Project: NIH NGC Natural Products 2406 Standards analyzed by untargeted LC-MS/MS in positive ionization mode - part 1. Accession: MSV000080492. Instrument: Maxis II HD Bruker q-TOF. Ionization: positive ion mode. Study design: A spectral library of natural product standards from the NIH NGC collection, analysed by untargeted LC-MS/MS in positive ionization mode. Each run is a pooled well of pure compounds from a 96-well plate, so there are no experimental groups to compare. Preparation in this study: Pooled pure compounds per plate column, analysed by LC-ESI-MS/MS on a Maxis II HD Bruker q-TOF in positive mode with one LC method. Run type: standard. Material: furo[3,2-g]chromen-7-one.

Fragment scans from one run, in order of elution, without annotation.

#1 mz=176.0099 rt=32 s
strong (>30%): 95.0087 116.0057
medium (5-30%): 76.9965 77.9881 86.0048 86.9923 87.9275 95.9935 104.0169 105.0161 117.0038 125.0104 126.0106 146.0018

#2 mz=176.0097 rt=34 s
strong (>30%): 95.0097 104.0138 116.0061 146.0063
medium (5-30%): 77.9871 87.0020 99.0056 107.0006 107.9913 125.0130 171.0036
weak (<5%): 105.8804

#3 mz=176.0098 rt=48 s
strong (>30%): 86.0050 86.9917 95.0085 104.0146 116.0050 125.0090
medium (5-30%): 77.9848 84.9702 95.9846 104.0556 106.9999 109.9890 126.0063 137.0049

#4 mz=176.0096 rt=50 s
strong (>30%): 95.0098 104.0136
medium (5-30%): 78.9840 86.0033 87.9988 95.9996 116.0054 125.0095 146.0046 156.9810
weak (<5%): 107.0018

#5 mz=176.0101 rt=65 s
strong (>30%): 95.0103 104.0139
medium (5-30%): 85.9923 86.0033 86.9955 95.9981 105.0092 106.9982 113.0186 116.0070 117.9984 118.9933 119.9401

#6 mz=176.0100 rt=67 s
strong (>30%): 86.0036 95.0093 104.0152
medium (5-30%): 95.0625 96.0009 101.0096 104.9828 116.0041 117.0015 146.0155

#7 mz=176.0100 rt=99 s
strong (>30%): 95.0085 104.0149
medium (5-30%): 86.0011 96.0010 116.0087 117.0059 125.0103 138.0178 146.0070 156.9904
weak (<5%): 105.9971

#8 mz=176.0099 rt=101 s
strong (>30%): 86.0034 95.0085
medium (5-30%): 76.9959 95.9959 99.9880 104.0128 104.0497 107.0004 109.0222 113.0194 116.0081 117.9976 125.0118 126.0000

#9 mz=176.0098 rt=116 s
strong (>30%): 86.0027 95.0087 104.0160 116.0080
medium (5-30%): 86.9959 87.9977 97.9991 102.9517 106.9983 109.9845 118.9420 125.0134 146.0086
weak (<5%): 95.0736

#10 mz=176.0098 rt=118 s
strong (>30%): 86.0036 95.0100 104.0129
medium (5-30%): 86.9932 88.0485 95.0634 96.0043 109.9866 116.0072 125.0110 146.0083
weak (<5%): 95.0366

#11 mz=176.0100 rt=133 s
strong (>30%): 86.0034 95.0100 104.0149 116.0066
medium (5-30%): 77.9863 97.9978 113.0226 116.9966 124.9967 146.0079
weak (<5%): 116.1444 118.9919 138.9751

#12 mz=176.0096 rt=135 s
strong (>30%): 86.9938 95.0102 104.0137
medium (5-30%): 77.0002 80.0129 86.0028 96.0031 97.0069 116.0041 117.0012 125.0110 146.0078 147.0043
weak (<5%): 104.1106

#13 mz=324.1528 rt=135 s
strong (>30%): 123.0263 324.1487
medium (5-30%): 153.8949 171.8939 172.0043 172.1349 186.9324 187.0015 246.9329
weak (<5%): 124.8414 143.9857 204.0775 247.0562 304.1390

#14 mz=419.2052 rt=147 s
strong (>30%): 160.1096 187.1207
medium (5-30%): 130.0646 143.0744 146.0927 157.0734 158.0987 159.1010 169.0812 170.0583 170.0925 182.0663 197.0803 243.0773

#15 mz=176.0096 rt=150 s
strong (>30%): 86.0041 95.0080 96.0005 104.0134
medium (5-30%): 85.9830 86.9948 92.9883 94.9845 103.9726 105.0157 116.0082 116.9927 125.0116 136.9576

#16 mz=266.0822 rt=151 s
strong (>30%): 266.0812
medium (5-30%): 144.0421 144.0859 162.0477 168.0749 179.0745 180.0815 181.0823 195.0620 207.0561 208.0695 236.0722
weak (<5%): 123.1151 190.0676

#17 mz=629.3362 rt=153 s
strong (>30%): 629.3386
medium (5-30%): 104.0572 120.0813 144.0829 159.0922 177.0918 219.0989 222.1242 236.1415 248.1302 570.2407 585.1801 601.3484 602.3411

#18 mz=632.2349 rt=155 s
strong (>30%): 144.0813 173.1072
medium (5-30%): 132.0812 156.0800 174.1102 188.0705 201.1011 400.1501 401.1530 428.1389
weak (<5%): 146.0957 159.0906

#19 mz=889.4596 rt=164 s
strong (>30%): 79.0216 147.1187 149.1344 175.1484 189.1651 203.1792 409.3481 437.3436 455.3549
medium (5-30%): 141.0183 391.3363 438.3518 455.2298 456.2339

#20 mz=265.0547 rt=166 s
strong (>30%): 79.0214 131.0507 187.0403
medium (5-30%): 115.0551 132.0539 143.0494 159.0446

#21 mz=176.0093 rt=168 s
strong (>30%): 86.0047 95.0084 104.0147
medium (5-30%): 86.9948 94.9778 96.0017 98.9929 99.0071 116.0068 125.0106 137.1617 170.9920
weak (<5%): 101.0014 116.0966

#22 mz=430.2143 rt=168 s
strong (>30%): 385.1916 400.1651 430.2175
medium (5-30%): 84.0804 277.1358 292.1604 319.1496 329.1324 330.1318 345.1611 357.1519 358.1680 402.2256 415.1975

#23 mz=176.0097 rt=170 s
strong (>30%): 86.0037 95.0099 104.0160 116.0057
medium (5-30%): 76.9756 77.0021 77.9872 86.9930 96.0102 107.0068 108.9990 118.9928 125.0108 146.0098

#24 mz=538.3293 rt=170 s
strong (>30%): 538.3314
medium (5-30%): 411.2311 412.2326 423.2301 424.2286 454.2715 455.2689
weak (<5%): 95.0610 121.0760 171.1202 173.0978 246.0827 368.2316 428.3333

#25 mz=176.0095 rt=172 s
strong (>30%): 86.0042 95.0094 104.0151 116.0062
medium (5-30%): 76.9993 78.0708 86.9939 88.9908 95.9960 97.9953 106.9911 113.0203 117.0551 125.0134

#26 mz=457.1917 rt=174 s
strong (>30%): 379.1776
medium (5-30%): 160.0526 191.0344 205.0507 206.0583 219.0665 380.1817

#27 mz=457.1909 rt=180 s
strong (>30%): 219.0657 379.1791
medium (5-30%): 190.0634 191.0379 205.0492 206.0571 231.1026 259.0995 380.1800
weak (<5%): 79.0215 160.0559 189.0506 220.0683

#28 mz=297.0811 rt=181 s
strong (>30%): 135.0830 176.0413 187.0399 219.0655
medium (5-30%): 77.0415 79.0202 91.0552 131.0507 144.0817 147.0506 220.0708 252.0554 253.0242 293.1160

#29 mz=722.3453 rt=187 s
strong (>30%): 286.2529 304.2646 318.2804 319.2841
medium (5-30%): 287.2602 300.2697 301.2769 305.2707 320.2900
weak (<5%): 170.1937

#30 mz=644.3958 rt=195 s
strong (>30%): 300.2696 318.2811
medium (5-30%): 170.1905 301.2728 319.2844

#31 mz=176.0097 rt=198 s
strong (>30%): 95.0091 104.0157
medium (5-30%): 86.0034 94.9695 96.0008 97.0043 106.0123 111.0346 116.0062 116.1567 125.0118 146.0087 150.0016
weak (<5%): 117.0373

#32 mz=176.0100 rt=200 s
strong (>30%): 86.0086 95.0093 104.0144 116.0055 146.0060
medium (5-30%): 77.9880 81.0986 86.9929 96.0113 107.0024 118.0013 120.9654 125.0094 127.0088

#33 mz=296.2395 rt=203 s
strong (>30%): 183.1043 296.2387
medium (5-30%): 168.0794 182.0981 184.1090 196.1131
weak (<5%): 141.0673 142.0788 183.0735 197.1182

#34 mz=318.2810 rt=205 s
strong (>30%): 170.1912 300.2697 318.2812
medium (5-30%): 91.0547 96.0812 171.1938 301.2736
weak (<5%): 84.9598 102.9680 117.0687 131.0823 133.0880 146.0947 180.9846

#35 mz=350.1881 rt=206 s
strong (>30%): 144.0808 174.0909
medium (5-30%): 118.0628 120.0154 128.9859 133.0911 146.0972 150.0931 151.0759 152.9882 236.0580 247.0840 337.9996

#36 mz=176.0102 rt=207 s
strong (>30%): 95.0090 104.0139 116.0062
medium (5-30%): 77.9876 86.0036 86.9919 91.9758 95.9868 96.0009 107.9909 108.9960 116.9991 126.0026 137.0020

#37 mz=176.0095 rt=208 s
strong (>30%): 86.0035 95.0098 104.0141
medium (5-30%): 86.9873 97.0076 106.9988 113.0199 116.0050 118.9972 147.0023
weak (<5%): 109.9913 146.0082

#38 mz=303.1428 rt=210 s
strong (>30%): 130.0651 144.0810 160.0763
medium (5-30%): 115.0530 117.0708 131.0694 132.0795 142.0653 143.0832 155.0638 161.0782 170.0967 219.0908 275.1537

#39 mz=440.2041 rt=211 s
strong (>30%): 251.0700
medium (5-30%): 91.0532 109.0989 121.0962 129.0660 165.0684 178.0706 191.0385 195.0797 197.0588 209.0494 223.0736 228.0550 327.1206

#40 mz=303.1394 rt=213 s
strong (>30%): 130.0667 144.0814 160.0769
medium (5-30%): 106.0682 120.0436 131.0691 132.0432 132.0765 155.0739 170.0887 171.1048 172.0746 275.1522 276.1432

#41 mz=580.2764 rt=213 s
strong (>30%): 131.0485 154.0530
medium (5-30%): 91.0363 103.0546 117.0678 129.0707 155.0137 191.0364 209.0453 218.0215 233.0393 260.1597 440.1977 453.3497

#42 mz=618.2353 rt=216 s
strong (>30%): 233.0451 301.1078
medium (5-30%): 150.0914 218.0206 231.0293 234.0498 245.0439 300.2336 300.2706 302.1102 318.2441 318.2795 319.2845
weak (<5%): 217.0101

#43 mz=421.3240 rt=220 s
strong (>30%): 421.3228
medium (5-30%): 91.0538 135.0907
weak (<5%): 105.0695 106.0678 120.0795 133.0646 143.0835 156.1807 170.1917 267.1498 286.2499 300.2661 404.3080

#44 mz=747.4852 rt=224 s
strong (>30%): 430.2133
medium (5-30%): 385.1903 431.2170
weak (<5%): 400.1656

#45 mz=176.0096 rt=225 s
strong (>30%): 86.0016 95.0092 104.0133 116.0075
medium (5-30%): 76.9980 77.9907 86.9924 95.9959 96.0086 101.0067 107.0038 107.9862 125.0100 146.0078

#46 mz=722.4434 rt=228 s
strong (>30%): 312.2328 330.2434
medium (5-30%): 186.0907 200.1071 284.2404 313.2356 331.2454
weak (<5%): 158.0973

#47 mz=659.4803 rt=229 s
strong (>30%): 312.2329 330.2431
medium (5-30%): 158.0950 186.0919 284.2369 313.2354 314.2488 331.2462
weak (<5%): 184.2057

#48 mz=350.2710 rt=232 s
strong (>30%): 79.0553 107.0491 226.2175
medium (5-30%): 105.0432 143.0893 170.1939 206.1223 220.1958 227.2194 244.2266 303.2484
weak (<5%): 79.0192 149.0813 196.2036

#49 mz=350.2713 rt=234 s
strong (>30%): 79.0533 107.0482
medium (5-30%): 79.0185 83.0476 100.0483 103.0540 156.1747 170.1896 171.2026 186.1892 226.2161 240.0218 244.2317 321.1375

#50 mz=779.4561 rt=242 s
strong (>30%): 182.1906 332.2589
medium (5-30%): 105.0334 144.0831 168.1762 183.1959 226.2183 333.2628

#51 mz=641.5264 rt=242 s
strong (>30%): 168.1777 182.1916 310.2744 332.2573
medium (5-30%): 105.0336 133.0949 184.2036 208.2014 209.1020 226.2149 292.2654 325.6898 333.2688 343.2433

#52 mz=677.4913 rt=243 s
strong (>30%): 182.1900 332.2581
medium (5-30%): 105.0339 168.1744 170.1921 183.1919 208.2061 210.1849 226.2173 333.2634

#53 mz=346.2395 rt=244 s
strong (>30%): 210.1851
medium (5-30%): 91.0538 110.0969 168.1740 211.1899
weak (<5%): 304.2767

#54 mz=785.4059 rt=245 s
strong (>30%): 251.0711
medium (5-30%): 252.0746 269.0809 375.1963 393.2076

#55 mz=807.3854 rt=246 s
strong (>30%): 291.0651 397.1774 415.1886
medium (5-30%): 398.1778 416.1932

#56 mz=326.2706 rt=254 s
strong (>30%): 210.1845
medium (5-30%): 111.0688 112.0652 119.0836 153.8915 162.9495 165.0898 189.0814 194.1300 207.8788 228.1992 285.1090 298.1713 308.1911

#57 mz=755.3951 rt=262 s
strong (>30%): 251.0710 263.0716 327.1018 328.1008 485.1440 487.1553 503.1606 613.2628
medium (5-30%): 93.0705 235.0768 269.1502 595.2474 614.2599 737.3799

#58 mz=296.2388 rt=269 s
strong (>30%): 184.1111 296.2382
medium (5-30%): 91.0530 93.0619 120.0795 130.0730 162.1515 169.0914 181.0818 182.0836 182.1029 185.1152 196.1067 256.2634

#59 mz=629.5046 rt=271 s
strong (>30%): 184.1119 294.2228 296.2382 312.2343 326.2493
medium (5-30%): 199.1011 200.1070 214.1230 297.2474 304.2646 313.2425 324.2332 325.2401 327.2554

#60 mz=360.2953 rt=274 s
strong (>30%): 79.0216 247.2426 282.2806
medium (5-30%): 81.0687 83.0860 93.0723 105.0303 114.0907 121.1029 135.1189 139.1096 265.2589 282.2510 283.2771

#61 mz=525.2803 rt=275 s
strong (>30%): 91.0546 117.0712 131.0482 159.0820 263.1448
medium (5-30%): 103.0545 129.0713 131.0833 141.0705 160.0823 205.0983 219.1177 245.1290 264.1460

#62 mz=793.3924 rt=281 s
strong (>30%): 251.0702 295.0784 419.2056 793.3941
medium (5-30%): 179.0851 223.0741 252.0738 267.0841 277.0648 294.0820 296.0818 375.1957 418.2084 420.2087

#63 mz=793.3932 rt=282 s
strong (>30%): 251.0731 295.0786 419.2043 793.3983
medium (5-30%): 223.0812 252.0729 277.0652 294.0815 296.0834 375.2010 376.2001 418.2094 420.2164

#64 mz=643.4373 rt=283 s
strong (>30%): 190.1211 237.0905 316.2650 319.1731 340.2635 501.3036 503.3152 519.3159 625.4258 643.4462
medium (5-30%): 91.0553 214.1259 307.1701 504.3206

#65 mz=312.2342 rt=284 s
strong (>30%): 91.0548 312.2342
medium (5-30%): 92.0566 124.1219 141.1305 170.0954 172.1100 185.0793 198.0911
weak (<5%): 80.0508 81.0709 108.0449 136.0771 200.1057

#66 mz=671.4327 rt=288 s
strong (>30%): 483.2910 653.4236 654.4290
medium (5-30%): 91.0541 105.0349 279.2328 287.1076 316.1136 340.2707 387.2001 511.2841 529.2938 530.3011
weak (<5%): 312.1279

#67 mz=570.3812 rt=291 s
strong (>30%): 204.1038 210.1870 570.3832
medium (5-30%): 91.0554 158.0968 184.0746 300.2386 302.2499 310.1765 328.2302 388.2166
weak (<5%): 123.0478 205.1068 221.1191

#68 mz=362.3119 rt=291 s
strong (>30%): 284.2958
medium (5-30%): 79.0018 79.0195 81.0183 83.0855 107.0854 116.1062 141.0690 152.9525 198.1596 223.0779 268.9497 270.8884 285.2973

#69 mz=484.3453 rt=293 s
strong (>30%): 204.1029 484.3458
medium (5-30%): 99.0809 158.0979 205.1049 302.1792
weak (<5%): 71.0858 91.0546 186.0928 256.1697 294.2060 303.1799 386.2688

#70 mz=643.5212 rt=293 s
strong (>30%): 326.2500
medium (5-30%): 121.0641 183.1045 196.1129 198.0913 213.1157 214.1230 327.2524
weak (<5%): 318.2882 503.3211

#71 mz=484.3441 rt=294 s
strong (>30%): 204.1033 484.3472
medium (5-30%): 71.0853 91.0568 158.0986 205.1091 302.1775
weak (<5%): 99.0805 186.0902 256.1750 466.3264

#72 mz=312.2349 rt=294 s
strong (>30%): 105.0348 312.2339
medium (5-30%): 77.0387 93.0519 95.0508 234.1843
weak (<5%): 106.0354 135.0443

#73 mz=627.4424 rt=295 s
strong (>30%): 503.3212
medium (5-30%): 135.0461 137.0597 143.0833 149.0613 187.0782 211.0777 231.1332 257.1547 359.2047 360.2019 457.3128 485.3044 504.3212

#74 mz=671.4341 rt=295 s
strong (>30%): 105.0336 257.1147 385.1847 483.2918 511.2969 529.3014 653.4308
medium (5-30%): 95.0894 251.0764 317.1185 387.1980 428.2601 484.2988 654.4218

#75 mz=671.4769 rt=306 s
strong (>30%): 342.2438
medium (5-30%): 322.2764 324.2317 343.2472
weak (<5%): 196.2061 210.1851 312.2372 314.2469

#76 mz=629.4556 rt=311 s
strong (>30%): 91.0541 227.1040 239.1095 279.2333 381.2046 382.2076 505.3316
medium (5-30%): 81.0706 95.0866 109.1021 284.2318 309.1858 312.2330 363.1999

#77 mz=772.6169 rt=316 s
strong (>30%): 89.0610 133.0856 755.5918 772.6170
medium (5-30%): 71.0832 85.1020 131.0710 175.0958 177.1144 221.1376 239.1553 341.3477 353.2142 756.5944

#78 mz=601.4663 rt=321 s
strong (>30%): 601.4688
medium (5-30%): 91.0544 583.4150
weak (<5%): 83.0490 120.9946 156.1806 185.1170 198.0895 206.1979 208.2036 273.1280 508.3818 534.3696 566.3318

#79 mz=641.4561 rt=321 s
strong (>30%): 517.3353 518.3344 641.4596
medium (5-30%): 91.0542 97.0996 167.0875 275.1735 310.2185 312.2404 316.2583 519.3223 600.4265 623.4590 624.4678

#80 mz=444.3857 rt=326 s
strong (>30%): 105.0337 294.3181 320.3273 338.3444 444.3860
medium (5-30%): 95.0525 96.0829 159.0837 168.1767 206.2006 217.2510 280.3000 295.3232 339.3433

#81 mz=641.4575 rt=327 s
strong (>30%): 517.3345 518.3370
medium (5-30%): 91.0548 117.0695 131.0844 137.0595 187.0761 231.1392 243.1378 457.3127 485.3072 641.4557
weak (<5%): 175.0778 519.3344

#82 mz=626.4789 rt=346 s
strong (>30%): 626.4831
medium (5-30%): 144.0662 282.3162 298.3117 324.3305 368.3171
weak (<5%): 85.0993 268.2975 280.2952 283.3185 299.3116 322.3100 325.3303 369.3198

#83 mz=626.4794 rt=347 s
strong (>30%): 626.4826
medium (5-30%): 144.0671 282.3132 283.3187 298.3116 322.3119 324.3262 368.3211
weak (<5%): 221.1330 280.3024 299.3130 325.3266 436.3554 608.4732

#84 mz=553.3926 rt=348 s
strong (>30%): 313.1804 553.3976
medium (5-30%): 105.0733 223.1934 251.0396 262.8382 269.0462 278.2661 475.2896 509.4024
weak (<5%): 194.1437 297.0758

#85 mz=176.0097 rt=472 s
strong (>30%): 95.0088 104.0138 116.0051
medium (5-30%): 76.9981 86.0030 86.9916 96.0042 125.0104 146.0057
weak (<5%): 77.9875 97.0051 107.0012

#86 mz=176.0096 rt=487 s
strong (>30%): 95.0093 104.0149 116.0064
medium (5-30%): 86.0039 86.9914 87.9975 96.0006 125.0127 146.0065
weak (<5%): 79.0232 99.0087 117.1475

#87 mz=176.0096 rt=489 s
strong (>30%): 95.0102 104.0141 146.0076
medium (5-30%): 86.0050 86.9949 94.9839 97.0071 116.0069 125.0124
weak (<5%): 76.9985 77.9882 88.9471 99.0122 116.9971

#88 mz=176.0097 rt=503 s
strong (>30%): 86.0038 95.0102 104.0129 116.0061
medium (5-30%): 77.0660 86.0619 95.9997 97.0037 99.9816 109.9886 125.0122 146.0067
weak (<5%): 132.0148

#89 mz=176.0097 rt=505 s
strong (>30%): 86.0042 95.0097 116.0070
medium (5-30%): 76.9984 95.9986 104.0140 118.9947 125.0090 145.9500 146.0050 147.0066
weak (<5%): 90.0454 108.9997 141.9575
